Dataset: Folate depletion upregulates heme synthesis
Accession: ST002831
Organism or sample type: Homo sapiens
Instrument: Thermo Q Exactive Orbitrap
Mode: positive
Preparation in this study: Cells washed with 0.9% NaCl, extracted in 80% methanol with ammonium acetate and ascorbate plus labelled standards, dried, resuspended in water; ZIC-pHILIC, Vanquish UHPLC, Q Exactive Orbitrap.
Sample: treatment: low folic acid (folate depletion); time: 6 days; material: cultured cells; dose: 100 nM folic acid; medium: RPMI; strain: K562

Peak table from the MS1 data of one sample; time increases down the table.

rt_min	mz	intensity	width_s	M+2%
8.56	97.029	6.5e5	11	-
8.56	208.082	6.4e5	13	-
8.56	297.070	5.9e5	15	-
8.56	218.066	5.7e5	13	-
8.56	144.066	5.4e5	11	-
8.56	292.103	4.9e5	17	-
8.56	162.051	4.3e5	9	-
8.56	257.077	4.1e5	17	-
8.56	213.088	4.1e5	13	-
8.56	109.029	3.9e5	9	-
8.56	183.077	3.1e5	60	-
8.56	164.034	2.9e5	15	-
8.56	486.089	2.8e5	13	-
8.56	185.045	2.4e5	11	-
8.56	184.024	2.3e5	11	-
8.56	301.075	2.2e5	13	-
8.56	239.066	2.0e5	28	-
8.56	289.103	1.7e5	39	-
8.56	224.056	1.7e5	19	-
8.56	271.045	1.7e5	11	-
8.56	212.085	1.6e5	15	-
8.56	222.061	1.6e5	9	-
8.56	265.103	1.6e5	11	-
8.56	115.958	1.6e5	13	-
8.56	164.092	1.2e5	9	-
8.60	383.117	1.3e6	9	-
8.60	230.066	1.0e6	17	-
8.60	191.103	6.5e5	11	-
8.60	401.215	6.4e5	19	-
8.60	231.098	5.5e5	32	-
8.60	259.093	5.4e5	32	-
8.60	275.135	4.7e5	15	-
8.60	347.076	4.7e5	13	-
8.60	194.103	4.2e5	39	-
8.60	268.045	4.0e5	26	-
8.60	219.027	3.4e5	9	-
8.60	265.140	3.3e5	11	-
8.60	386.147	3.3e5	11	-
8.60	268.103	3.3e5	11	-
8.60	207.061	3.2e5	11	-
8.60	261.058	2.9e5	21	-
8.60	286.104	2.9e5	15	-
8.60	165.087	2.6e5	17	-
8.60	352.117	2.3e5	9	-
8.60	363.050	1.7e5	9	-
8.63	234.077	1.2e6	11	-
8.63	229.079	1.1e6	11	-
8.63	228.051	7.6e5	19	-
8.63	310.113	6.5e5	15	-
8.63	194.085	5.3e5	151	-
8.63	127.050	4.2e5	32	-
8.63	328.114	4.1e5	15	-
8.63	317.182	2.9e5	9	-
8.63	237.064	2.1e5	11	-
8.63	106.086	1.7e5	15	-
8.63	279.048	1.7e5	15	-
8.63	296.041	1.6e5	11	-
8.63	390.105	1.6e5	9	-
8.63	179.107	1.4e5	9	-
8.63	276.119	1.4e5	11	-
8.63	148.097	1.2e5	9	-
8.67	375.199	8.7e5	13	-
8.67	332.147	8.0e5	11	-
8.67	380.112	7.2e5	13	-
8.67	391.102	6.1e5	11	-
8.67	72.081	5.8e5	24	-
8.67	307.026	4.9e5	13	-
8.67	332.096	4.1e5	11	-
8.67	147.169	3.8e5	21	-
8.67	89.107	3.7e5	24	-
8.67	215.223	3.3e5	28	-
8.67	366.133	2.9e5	15	-
8.67	158.081	2.5e5	9	-
8.70	188.176	1.5e6	84	-
8.70	176.092	3.7e5	24	-
8.70	294.109	3.1e5	13	-
8.70	84.045	2.9e5	17	-
8.70	396.051	2.0e5	11	-
8.70	119.086	1.3e5	9	-
8.70	663.454	1.2e5	19	-
8.74	125.076	9.4e5	13	-
8.74	178.059	8.5e5	11	-
8.74	157.074	6.3e5	19	-
8.74	666.132	2.0e5	9	-
8.74	78.067	1.9e5	9	-
8.74	203.223	1.6e5	13	-
8.74	200.165	1.4e5	13	-
8.74	111.055	1.3e5	30	-
8.77	296.066	9.9e5	11	-
8.77	402.133	8.5e5	11	-
8.77	138.066	4.7e5	11	-
8.77	132.060	4.7e5	13	-
8.77	269.113	3.0e5	9	-
8.77	97.991	2.2e5	11	-
8.81	515.214	1.3e6	9	-
8.81	361.088	6.2e5	15	-
8.81	159.077	4.8e5	22	-
8.81	283.110	4.3e5	11	-
8.81	71.073	3.0e5	11	-
8.81	221.019	3.0e5	13	-
8.81	331.002	2.0e5	99	-
8.81	240.100	1.8e5	11	-
8.81	166.063	1.7e5	13	-
8.81	189.179	1.5e5	32	-
8.81	251.000	1.5e5	15	-
8.81	132.036	1.5e5	9	-
8.85	258.132	7.1e5	15	-
8.85	114.066	6.2e5	19	-
8.85	133.074	5.8e5	9	-
8.85	258.136	5.6e5	11	-
8.85	198.124	5.4e5	13	-
8.85	768.122	5.3e5	15	-
8.85	389.179	5.0e5	11	-
8.85	377.552	3.9e5	13	-
8.85	258.080	3.9e5	9	-
8.85	276.091	3.1e5	13	-
8.85	315.174	2.7e5	47	-
8.85	213.016	1.5e5	15	-
8.85	91.772	1.1e5	9	-
8.88	191.067	5.5e5	17	-
8.88	135.096	5.5e5	13	-
8.88	143.045	5.2e5	13	-
8.88	445.163	3.5e5	17	-
8.88	249.185	3.0e5	357	-
8.88	132.106	2.9e5	13	-
8.88	133.062	2.8e5	13	-
8.88	215.067	2.7e5	13	-
8.88	132.025	2.3e5	15	-
8.88	242.066	2.1e5	19	-
8.88	405.210	2.0e5	17	-
8.88	119.090	2.0e5	19	-
8.88	488.102	1.8e5	11	-
8.88	125.035	1.6e5	11	-
8.88	504.176	1.5e5	13	-
8.88	132.117	1.5e5	11	-
8.92	277.103	8.3e5	19	-
8.92	201.051	7.5e5	19	-
8.92	340.154	6.8e5	13	-
8.92	129.026	4.6e5	11	-
8.92	169.025	4.2e5	13	-
8.92	159.014	3.0e5	11	-
8.92	319.125	2.6e5	9	-
8.92	309.129	2.5e5	15	-
8.92	129.057	2.1e5	11	-
8.92	170.129	1.9e5	19	-
8.92	296.098	1.8e5	11	-
8.92	84.068	1.4e5	9	-
8.92	240.071	1.3e5	13	-
8.92	129.055	1.2e5	13	-
8.95	130.063	1.5e6	13	-
8.95	94.062	4.8e5	13	-
8.95	347.072	3.4e5	11	-
8.95	177.051	2.9e5	11	-
8.95	158.165	2.9e5	54	-
8.95	278.087	2.6e5	15	-
8.95	448.150	2.6e5	9	-
8.95	241.155	1.4e5	15	-
8.95	301.075	1.1e5	13	-
8.99	230.186	5.8e5	15	-
8.99	155.045	4.5e5	13	-
8.99	186.106	4.1e5	15	-
8.99	217.130	3.1e5	13	-
8.99	129.074	2.7e5	9	-
8.99	232.092	2.1e5	11	-
8.99	130.159	1.4e5	15	-
8.99	536.166	1.1e5	9	-
9.03	170.058	1.4e6	11	-
9.03	234.077	1.2e6	11	-
9.03	307.026	1.0e6	9	-
9.03	263.074	7.7e5	9	-
9.03	386.146	5.7e5	11	-
9.03	380.083	5.1e5	13	-
9.03	358.047	5.1e5	11	-
9.03	407.076	5.0e5	6	-
9.03	390.106	4.7e5	9	-
9.03	191.049	4.6e5	13	-
9.03	222.097	4.5e5	11	-
9.03	252.078	4.1e5	6	-
9.03	89.107	3.6e5	17	-
9.03	213.048	3.5e5	9	-
9.03	173.056	3.3e5	15	-
9.03	179.049	3.2e5	9	-
9.03	261.108	2.9e5	13	-
9.03	335.095	2.9e5	11	-
9.03	215.223	2.9e5	17	-
9.03	318.079	2.8e5	13	-
9.03	284.080	2.5e5	13	-
9.03	217.046	2.4e5	11	-
9.03	194.103	2.3e5	17	-
9.03	128.035	2.3e5	11	-
9.03	330.073	2.2e5	11	-
9.03	495.076	2.0e5	9	-
9.03	144.066	2.0e5	17	-
9.03	264.108	1.9e5	11	-
9.03	250.051	1.9e5	9	-
9.03	268.103	1.9e5	13	-
9.03	148.061	1.7e5	9	-
9.03	145.050	1.7e5	17	-
9.03	158.154	1.6e5	24	-
9.03	142.087	1.5e5	13	-
